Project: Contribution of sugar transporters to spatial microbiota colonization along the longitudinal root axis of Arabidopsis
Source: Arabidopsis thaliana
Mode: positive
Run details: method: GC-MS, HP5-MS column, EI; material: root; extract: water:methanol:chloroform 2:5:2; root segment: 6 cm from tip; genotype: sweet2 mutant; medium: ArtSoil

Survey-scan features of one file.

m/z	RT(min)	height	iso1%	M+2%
276.1	14.75	7.1e3	-	-
344.1	14.75	6.7e3	-	-
466.3	14.75	6.7e3	37	21
245.1	14.75	6.6e3	-	-
464.2	14.75	6.6e3	39	-
115.0	14.75	6.1e3	-	-
366.2	14.75	6.0e3	40	-
302.1	14.75	5.6e3	-	-
256.1	14.75	5.0e3	-	-
268.1	14.75	5.0e3	-	-
235.1	14.75	4.9e3	27	22
345.1	14.75	4.3e3	-	-
113.0	14.75	3.7e3	-	-
358.1	14.75	3.6e3	-	-
106.0	14.75	3.6e3	-	-
390.2	14.75	3.5e3	-	-
260.1	14.75	3.5e3	-	-
82.0	14.75	3.4e3	-	-
187.0	14.75	3.3e3	-	-
84.0	14.75	3.1e3	-	-
214.0	14.75	3.1e3	-	-
144.0	14.75	3.0e3	-	-
334.1	14.75	3.0e3	-	-
303.1	14.75	2.8e3	-	-
70.0	14.75	2.7e3	-	-
67.0	14.75	2.7e3	-	-
61.0	14.75	2.6e3	-	-
85.0	14.75	2.5e3	-	-
170.0	14.75	2.5e3	-	-
316.1	14.75	2.3e3	-	-
152.0	14.75	2.2e3	-	-
389.2	14.75	2.1e3	-	-
554.3	14.75	2.1e3	-	-
247.1	14.76	6.9e3	-	-
333.1	14.76	5.4e3	-	-
265.1	14.76	5.0e3	-	-
242.1	14.76	4.5e3	-	-
330.1	14.76	3.1e3	-	-
448.2	14.76	2.9e3	-	-
151.0	14.76	2.6e3	-	-
